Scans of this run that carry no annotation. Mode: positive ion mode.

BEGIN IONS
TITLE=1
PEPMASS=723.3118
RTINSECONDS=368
119.019 1
125.063 1
163.073 2
174.092 1
184.075 2
191.111 1
233.186 1
248.162 1
259.162 1
277.217 1
301.325 1
305.234 1
362.125 1
379.738 1
381.109 100
382.113 25
383.048 1
383.108 13
383.688 1
384.113 2
415.225 1
420.252 1
472.147 1
491.242 1
493.181 1
513.039 1
535.330 2
549.273 1
551.774 1
561.771 1
573.285 1
602.730 1
691.411 1
705.424 2
713.893 1
720.468 2
END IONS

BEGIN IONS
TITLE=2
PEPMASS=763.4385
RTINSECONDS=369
110.069 1
117.004 1
133.101 1
145.114 1
146.982 4
155.067 1
163.074 3
189.174 1
195.091 1
221.053 4
251.131 1
257.044 1
265.084 1
302.057 1
321.143 7
322.145 1
337.172 1
362.133 1
365.132 11
366.138 3
377.119 3
382.198 2
421.233 100
422.237 16
423.241 4
424.227 2
433.073 1
435.084 3
436.092 2
437.095 2
439.092 1
453.242 1
519.340 1
591.188 1
595.814 2
596.353 1
END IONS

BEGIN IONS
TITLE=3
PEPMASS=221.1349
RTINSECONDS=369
105.033 100
106.037 26
109.105 7
117.000 6
130.974 7
132.968 7
134.984 6
160.993 17
163.077 19
164.081 7
164.149 7
171.033 7
179.003 20
180.006 6
183.007 6
189.043 8
195.102 7
197.014 31
199.045 6
200.062 9
201.180 6
204.971 5
207.039 7
209.027 6
209.064 8
215.021 24
216.023 5
218.065 7
END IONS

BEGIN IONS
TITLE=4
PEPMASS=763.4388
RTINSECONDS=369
105.032 9
105.067 6
107.085 5
146.981 6
160.990 4
161.096 4
163.077 5
175.116 4
197.013 4
221.051 7
231.114 4
275.149 4
289.134 4
311.066 4
313.311 4
321.141 4
365.135 10
366.138 4
405.279 4
415.254 4
418.135 4
421.232 100
422.234 35
423.085 4
435.092 5
436.089 10
436.223 4
437.091 10
471.223 4
508.258 4
520.732 4
560.834 4
759.214 4
760.432 4
761.233 4
761.476 4
END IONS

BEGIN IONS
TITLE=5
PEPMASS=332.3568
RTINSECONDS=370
91.056 15
95.083 8
105.034 27
106.051 13
107.092 8
119.082 7
123.081 8
135.079 8
149.059 100
149.136 7
150.060 21
151.068 8
151.097 9
153.093 8
161.018 7
175.151 10
182.867 9
207.103 8
209.062 8
209.151 7
240.267 19
246.121 7
249.219 8
253.189 8
277.197 8
289.107 8
296.900 7
299.224 7
311.056 17
313.216 8
313.346 10
315.269 8
330.330 8
END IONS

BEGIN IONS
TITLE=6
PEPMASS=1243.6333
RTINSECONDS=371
91.054 31
126.099 35
159.119 32
181.101 38
187.112 32
193.103 56
235.146 58
255.180 37
269.075 34
269.139 34
279.141 32
309.193 42
361.214 41
366.139 32
398.698 37
406.236 37
439.047 38
501.296 61
561.323 37
562.330 42
621.245 32
621.336 35
883.400 73
943.440 51
1003.426 37
1003.464 93
1004.447 51
1063.482 55
1064.474 35
1065.479 77
1123.480 100
1124.487 42
1125.510 44
1183.512 62
1184.510 70
1186.509 51
END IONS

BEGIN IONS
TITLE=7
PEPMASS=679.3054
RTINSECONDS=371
102.068 1
105.037 1
143.105 1
163.077 1
203.133 1
222.139 1
265.166 1
319.192 1
335.225 1
337.104 39
337.201 2
338.106 11
339.109 2
365.136 100
366.139 29
367.139 4
369.237 1
429.658 1
669.886 1
END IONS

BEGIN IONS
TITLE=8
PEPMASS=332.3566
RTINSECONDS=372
91.052 14
92.058 6
95.084 14
104.068 7
105.034 48
106.037 12
107.083 6
109.101 6
121.106 8
137.968 7
147.113 6
149.060 100
150.063 28
151.092 6
151.990 6
157.101 7
159.111 6
161.132 6
162.132 13
163.116 6
177.164 7
177.991 9
211.059 6
215.017 6
217.082 5
237.190 6
240.269 32
270.110 7
272.264 7
279.253 7
283.221 8
287.149 6
289.181 8
302.230 8
307.678 7
315.265 5
END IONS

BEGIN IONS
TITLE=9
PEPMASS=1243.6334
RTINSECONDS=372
115.053 37
135.118 34
145.102 34
171.127 53
183.117 37
199.104 41
221.131 33
228.132 34
245.134 39
297.188 39
321.234 50
323.167 33
325.186 41
327.200 37
357.017 33
382.259 37
476.143 33
502.300 34
510.403 37
565.363 33
621.341 50
625.367 33
681.376 47
883.413 40
943.408 56
944.416 33
1003.447 61
1063.478 36
1123.495 84
1123.569 33
1124.476 43
1183.503 100
1183.526 86
1184.498 43
1185.512 33
1239.606 46
END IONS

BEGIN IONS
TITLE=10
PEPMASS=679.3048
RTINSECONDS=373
127.038 1
211.109 1
211.177 1
261.128 1
301.197 1
335.225 1
337.030 1
337.105 31
337.204 2
338.110 7
338.202 2
339.109 2
339.161 2
365.136 100
366.140 23
367.143 3
471.337 1
472.345 1
475.297 1
503.215 1
663.453 1
677.423 2
END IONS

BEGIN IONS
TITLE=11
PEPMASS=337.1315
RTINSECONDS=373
107.075 18
110.098 17
114.016 17
121.066 19
121.097 21
125.100 21
129.054 18
149.082 17
163.042 19
169.120 17
185.102 20
185.985 16
199.071 20
224.173 17
247.173 18
257.194 16
259.207 18
260.123 18
276.109 16
286.149 22
291.162 19
296.095 19
317.204 16
319.176 17
319.221 16
335.128 100
335.180 20
335.223 37
END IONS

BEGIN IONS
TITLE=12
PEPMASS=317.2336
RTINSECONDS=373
97.098 7
97.968 6
105.034 21
105.072 8
106.037 11
109.026 6
109.101 8
115.078 6
119.084 8
121.106 8
137.096 7
137.134 6
139.150 7
141.125 6
143.106 7
148.995 6
149.060 100
150.061 10
151.063 6
151.114 6
161.136 7
163.147 6
179.143 6
180.183 8
194.167 6
195.102 7
205.056 6
208.188 7
218.115 6
218.156 8
245.222 11
246.229 10
252.137 7
263.234 7
281.257 7
315.270 7
END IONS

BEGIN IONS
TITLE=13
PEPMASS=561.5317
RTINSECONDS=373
95.084 100
105.033 62
105.076 56
124.080 62
133.099 62
135.112 56
146.107 62
147.120 59
153.130 59
155.037 59
157.099 56
167.101 69
173.135 79
189.166 67
203.145 56
225.040 62
228.144 62
228.201 59
229.121 62
231.132 67
259.082 64
259.178 59
261.105 69
272.152 64
273.190 72
273.229 74
281.687 62
308.281 67
319.229 59
337.096 62
355.291 59
365.147 74
370.244 59
376.232 62
528.341 69
559.425 67
END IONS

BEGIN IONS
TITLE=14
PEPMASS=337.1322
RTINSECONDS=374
105.030 5
110.974 8
111.118 4
130.075 4
146.095 6
151.092 4
151.109 4
163.077 6
188.147 6
197.010 5
200.026 4
202.055 4
227.106 4
233.186 5
239.972 5
249.181 5
261.218 6
275.149 5
277.177 4
295.170 11
296.169 4
299.241 6
300.684 5
303.188 5
318.083 4
319.197 10
319.285 6
321.255 4
329.690 6
335.125 100
335.179 6
335.214 7
END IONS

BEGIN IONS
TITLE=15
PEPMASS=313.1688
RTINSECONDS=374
91.055 33
92.056 10
97.102 6
105.033 25
115.053 5
121.029 10
125.100 5
129.083 6
149.022 66
149.060 100
149.131 7
150.028 18
150.062 12
153.088 5
153.122 5
175.148 5
182.996 5
183.101 5
183.141 5
185.157 6
193.157 6
205.082 4
206.088 5
212.156 5
239.009 5
253.246 5
263.236 5
273.180 5
279.234 4
296.160 6
299.096 5
311.251 9
END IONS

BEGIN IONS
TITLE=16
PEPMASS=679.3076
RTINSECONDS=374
109.099 1
139.996 1
147.072 1
151.108 1
163.070 1
164.078 1
169.045 1
202.177 1
210.178 1
241.094 1
250.083 1
301.211 1
307.186 1
312.200 2
319.193 3
321.140 1
335.118 1
337.105 28
337.203 2
338.109 5
339.116 2
342.332 1
364.782 2
365.040 2
365.137 100
366.138 27
367.087 2
367.142 4
368.144 2
369.162 1
377.208 1
381.223 1
446.309 1
645.450 1
677.358 1
677.404 1
END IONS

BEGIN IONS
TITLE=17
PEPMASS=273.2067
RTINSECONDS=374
117.071 16
119.084 16
128.061 11
130.075 13
141.068 14
141.127 12
143.084 12
155.088 37
157.103 20
158.102 13
169.040 12
169.094 22
175.148 13
181.108 12
183.111 12
186.154 15
191.141 15
192.103 18
195.127 19
197.131 52
198.135 19
207.212 13
209.096 13
210.107 12
211.119 16
217.197 23
218.197 12
225.126 52
226.127 12
237.144 24
240.148 15
245.277 14
253.192 12
255.129 11
255.173 100
257.182 12
END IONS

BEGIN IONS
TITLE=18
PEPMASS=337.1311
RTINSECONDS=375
105.030 10
121.097 10
141.101 13
151.065 9
151.100 15
151.146 12
160.990 10
165.001 12
178.091 11
190.165 11
193.152 14
197.081 12
209.059 13
211.987 10
219.091 10
219.132 12
223.103 12
235.175 11
249.031 10
249.144 12
277.130 13
285.098 11
295.171 17
298.066 11
299.172 11
313.181 10
319.233 14
320.681 13
324.140 15
326.201 11
334.683 12
335.126 100
335.273 11
END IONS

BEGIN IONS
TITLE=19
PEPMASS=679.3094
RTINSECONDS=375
91.054 2
117.092 1
163.111 1
181.057 1
199.099 2
201.121 1
211.067 2
229.137 2
245.077 2
253.199 1
255.234 1
265.075 2
281.114 1
298.258 1
316.231 1
337.106 30
338.108 10
341.226 2
365.136 100
366.138 32
367.144 2
384.222 1
417.326 1
422.308 1
439.297 1
446.170 1
470.330 2
475.405 1
478.158 1
502.208 2
551.265 2
557.308 2
648.424 2
676.264 1
677.314 1
677.367 3
END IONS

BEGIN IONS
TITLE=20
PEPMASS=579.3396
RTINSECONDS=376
113.974 4
119.087 4
141.113 4
149.028 4
156.972 5
183.136 4
206.087 5
209.113 4
213.120 6
219.179 4
230.145 4
243.176 9
253.102 4
259.220 4
267.144 4
271.169 4
272.146 5
279.157 4
284.148 4
301.141 100
302.144 18
309.144 4
311.185 4
319.195 4
337.095 5
337.205 10
338.112 6
361.240 4
402.218 4
417.237 4
451.118 4
531.201 4
555.362 5
576.318 7
577.332 14
577.375 9
END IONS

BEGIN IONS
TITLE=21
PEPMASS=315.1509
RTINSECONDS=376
105.033 22
109.099 5
113.057 5
121.038 5
121.106 7
129.088 5
133.101 5
149.059 100
150.064 9
151.111 5
152.123 6
155.139 5
165.177 5
181.161 5
185.151 5
188.153 6
197.078 6
203.063 6
205.096 5
213.053 5
245.216 5
253.101 4
260.053 6
263.240 5
277.121 5
277.216 4
279.227 4
280.233 6
280.267 5
285.155 6
299.151 6
307.183 4
313.217 6
END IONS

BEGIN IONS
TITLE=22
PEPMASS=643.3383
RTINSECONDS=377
169.016 1
169.102 1
179.149 1
189.126 1
196.097 1
212.936 1
227.200 15
228.206 2
229.175 1
237.148 1
247.214 1
365.136 100
366.139 20
367.137 5
368.142 2
381.119 2
419.331 2
493.729 1
625.450 1
626.442 1
641.444 2
END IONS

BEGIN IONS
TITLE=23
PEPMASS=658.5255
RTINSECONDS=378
133.085 17
149.056 6
155.107 4
157.122 8
165.093 5
177.120 6
220.840 4
227.201 100
228.203 29
235.030 4
235.062 7
247.153 4
253.074 8
261.038 6
271.093 6
297.070 6
330.731 4
336.694 4
359.283 5
361.274 6
365.133 11
366.142 6
380.098 4
381.123 9
383.202 10
398.114 21
399.112 6
403.297 7
451.323 4
498.738 4
625.399 5
639.453 7
640.488 5
641.448 22
642.444 13
656.493 10
END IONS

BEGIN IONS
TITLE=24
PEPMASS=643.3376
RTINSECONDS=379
135.083 1
141.068 1
147.082 1
149.046 1
191.082 2
217.054 2
217.130 1
226.163 1
227.201 15
228.203 3
235.065 3
251.998 1
253.073 3
263.011 1
279.054 1
282.118 1
283.144 1
284.205 1
293.072 1
295.241 2
297.061 3
301.139 3
350.186 1
359.282 1
359.689 1
363.114 2
365.136 100
366.140 18
367.108 3
367.143 4
381.125 4
382.130 2
452.339 1
469.067 1
500.694 1
640.382 2
END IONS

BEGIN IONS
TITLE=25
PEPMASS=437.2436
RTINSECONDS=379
109.101 17
121.101 17
127.116 24
139.013 18
150.026 20
170.093 22
177.000 21
195.008 19
204.979 19
217.052 28
223.005 17
241.004 34
253.075 23
254.073 18
261.040 19
265.036 17
271.081 25
279.054 29
283.080 17
296.175 54
297.063 61
298.066 18
298.103 22
298.148 23
301.134 25
307.136 100
308.246 18
333.001 18
356.690 17
373.203 21
413.238 23
421.769 20
427.069 30
430.771 19
435.177 24
435.313 18
END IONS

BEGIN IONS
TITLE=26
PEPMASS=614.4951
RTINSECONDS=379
123.081 3
133.085 5
143.082 5
147.125 3
149.980 3
191.178 5
199.110 3
219.126 3
227.200 47
228.203 7
229.207 3
233.135 5
247.139 3
276.202 3
277.830 4
301.141 5
337.105 100
338.106 24
339.110 3
353.190 5
359.281 6
392.024 3
407.290 6
409.291 3
422.239 3
425.304 5
426.314 4
439.330 3
469.226 3
474.703 3
577.384 5
578.394 5
595.401 9
596.403 4
597.418 11
599.411 7
END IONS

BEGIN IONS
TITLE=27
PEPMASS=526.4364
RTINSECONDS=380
93.070 2
133.086 6
143.108 2
153.088 2
166.085 2
173.078 2
177.109 5
199.059 2
201.141 2
209.053 2
227.201 100
228.203 18
229.208 3
245.142 2
251.156 2
265.166 3
289.099 2
301.144 4
309.245 2
315.260 2
325.172 2
327.194 3
329.127 2
349.182 2
377.289 3
414.274 2
444.274 2
452.771 2
453.345 2
473.360 2
481.245 2
507.367 3
509.368 32
510.373 10
511.376 6
523.312 2
END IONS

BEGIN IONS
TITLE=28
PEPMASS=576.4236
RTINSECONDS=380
125.097 14
127.990 11
149.024 48
150.026 17
163.078 14
205.083 31
227.126 16
245.141 11
261.115 14
263.116 13
280.184 12
281.224 11
296.325 12
297.825 13
301.141 100
302.143 14
313.276 13
320.652 12
324.168 13
337.107 26
338.113 19
341.204 12
348.102 12
365.132 36
366.131 19
371.243 65
372.251 12
397.221 19
401.242 13
415.233 19
510.798 13
541.337 53
542.341 19
555.354 12
573.343 18
574.351 16
END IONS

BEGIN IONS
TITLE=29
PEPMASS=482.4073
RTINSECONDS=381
105.038 3
111.116 5
117.066 3
141.111 4
161.134 4
169.123 5
177.112 7
183.112 4
199.082 4
223.040 5
223.132 4
227.200 100
228.201 8
229.208 4
245.174 4
249.191 4
273.032 4
283.187 4
295.226 4
305.172 4
311.168 4
316.175 4
331.234 4
333.136 4
368.269 4
378.159 4
420.362 4
423.151 4
439.222 4
446.385 4
451.245 4
465.336 17
466.340 4
467.348 4
471.188 4
477.345 4
END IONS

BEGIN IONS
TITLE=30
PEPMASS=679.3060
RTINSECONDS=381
121.082 3
129.099 4
133.083 4
143.095 4
153.090 3
168.116 4
185.102 4
187.120 4
211.139 3
220.187 4
235.127 3
247.205 3
278.165 3
335.177 3
337.105 81
338.106 13
344.151 5
353.704 4
354.203 4
365.136 100
366.139 26
367.140 5
371.216 3
379.163 4
380.137 4
383.210 3
390.243 4
471.384 3
476.303 4
489.292 6
502.190 4
601.311 6
637.392 4
676.287 4
677.332 7
677.405 6
END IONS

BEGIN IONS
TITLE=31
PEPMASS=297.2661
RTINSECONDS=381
93.069 8
95.086 13
96.090 5
109.101 23
121.100 12
123.116 19
124.118 7
125.099 6
127.111 11
128.114 7
131.087 6
133.100 5
137.094 6
147.114 11
149.132 5
150.141 5
153.127 18
155.145 17
163.148 9
167.109 5
169.122 100
170.123 13
173.136 5
187.146 6
195.137 8
233.225 15
237.183 6
239.233 6
251.238 9
252.238 12
257.244 9
261.220 19
277.214 7
279.231 82
280.235 15
281.239 6
END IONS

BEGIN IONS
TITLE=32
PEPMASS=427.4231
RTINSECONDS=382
107.057 3
109.099 3
117.087 4
123.010 4
133.089 4
143.075 4
151.077 3
153.130 4
181.062 3
181.094 4
182.977 4
187.142 3
199.124 5
202.168 4
219.100 4
221.185 4
245.193 4
246.068 4
247.080 3
251.219 4
261.064 4
280.188 4
289.205 3
291.229 3
301.085 4
324.072 4
324.325 100
325.327 19
326.335 3
332.193 4
334.251 4
367.236 6
369.170 4
410.293 4
425.302 7
425.363 4
END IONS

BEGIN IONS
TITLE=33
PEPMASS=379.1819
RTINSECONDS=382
125.060 70
141.123 77
163.144 63
195.091 63
195.124 67
203.108 83
225.013 87
229.202 90
245.143 90
250.143 63
257.121 67
258.117 67
268.136 70
280.218 70
299.244 70
319.187 63
319.269 63
339.205 70
353.203 70
359.678 80
360.236 73
361.282 67
361.724 77
363.314 63
371.209 77
377.262 100
377.309 63
377.336 67
END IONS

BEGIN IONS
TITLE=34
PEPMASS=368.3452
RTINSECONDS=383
106.002 5
106.087 100
121.060 5
139.113 4
142.083 5
143.085 5
151.109 5
215.031 5
216.146 4
227.124 5
231.168 5
234.073 4
245.214 5
251.162 4
253.233 4
259.159 5
264.163 4
275.198 12
276.203 5
282.078 4
307.265 19
308.269 16
309.294 4
315.267 5
324.286 4
324.332 9
325.325 5
327.195 4
345.204 7
346.215 3
350.301 7
352.250 5
365.140 5
366.140 70
366.239 4
366.653 5
END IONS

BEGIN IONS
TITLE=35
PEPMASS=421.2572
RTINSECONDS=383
105.036 6
131.047 6
143.068 5
149.129 5
155.067 6
165.077 6
203.176 5
213.114 6
229.148 6
233.141 5
239.153 5
240.141 5
261.131 5
263.232 5
287.253 5
292.167 7
313.205 5
315.115 5
335.196 5
340.994 6
341.266 100
342.271 22
343.270 8
347.205 6
354.220 5
355.129 6
377.274 5
385.271 5
387.276 7
391.001 7
405.266 5
405.294 5
419.176 5
419.276 9
419.337 6
419.749 11
END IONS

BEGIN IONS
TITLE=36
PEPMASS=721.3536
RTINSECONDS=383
125.100 7
133.087 6
149.061 6
177.091 6
198.059 6
201.093 6
215.203 7
229.139 6
239.156 7
243.102 6
258.199 6
261.166 6
283.117 6
289.096 6
337.207 6
337.260 6
341.264 7
365.135 95
366.139 38
373.268 6
379.151 100
380.156 26
381.110 14
397.123 6
405.223 6
421.185 6
421.215 7
423.302 6
437.182 8
440.089 7
496.263 6
497.345 6
706.478 8
718.444 6
718.530 7
719.491 10
END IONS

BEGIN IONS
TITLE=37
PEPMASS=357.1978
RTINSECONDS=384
92.056 4
97.104 4
105.034 39
105.068 4
106.037 7
119.048 13
137.101 4
149.061 4
153.093 4
157.119 5
163.075 100
164.077 9
177.091 29
208.140 4
213.091 4
225.183 5
229.163 4
238.128 5
303.185 5
314.297 4
319.219 6
338.342 18
339.198 4
339.260 4
339.345 7
349.142 4
355.106 9
355.272 6
355.362 4
END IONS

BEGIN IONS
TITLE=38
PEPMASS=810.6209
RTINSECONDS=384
108.090 44
119.085 38
125.100 38
133.085 100
135.084 40
135.118 42
147.080 65
147.115 40
163.109 49
177.040 40
183.109 42
190.165 42
231.172 38
239.144 38
247.213 38
277.204 44
311.223 40
327.226 38
336.260 40
344.185 55
371.220 42
446.288 42
481.302 38
499.347 38
511.383 45
541.686 44
568.307 51
569.260 45
663.325 40
705.484 42
758.457 42
759.503 44
793.529 84
794.538 98
807.592 44
808.101 40
END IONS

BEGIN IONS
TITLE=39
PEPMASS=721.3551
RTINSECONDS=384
128.134 6
133.085 9
135.083 6
146.101 5
163.076 5
163.114 7
168.010 6
168.139 7
177.110 9
180.092 6
189.108 6
221.120 5
229.138 5
247.095 6
247.202 5
291.227 5
314.251 6
335.254 5
341.271 6
347.183 6
365.137 81
366.137 43
379.152 100
380.159 30
381.110 18
381.160 6
385.205 6
429.271 6
537.331 5
560.725 7
570.879 6
642.452 6
690.805 5
705.479 19
718.430 6
721.355 5
END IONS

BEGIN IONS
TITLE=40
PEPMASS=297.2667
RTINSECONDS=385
95.085 12
107.083 9
109.102 17
113.097 7
115.054 6
119.083 6
121.101 15
123.116 13
133.099 9
135.117 25
137.061 6
137.130 11
139.112 6
141.129 13
149.132 14
151.148 9
153.127 35
154.130 7
161.097 10
163.111 11
163.146 10
169.126 7
169.159 28
181.119 10
181.162 8
183.138 100
219.209 8
233.224 18
234.227 12
243.212 18
251.238 58
252.242 16
261.220 43
279.232 92
280.236 25
281.234 10
END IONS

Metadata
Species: Homo sapiens
Mass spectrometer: maXis
Run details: material: skin swab
Dataset: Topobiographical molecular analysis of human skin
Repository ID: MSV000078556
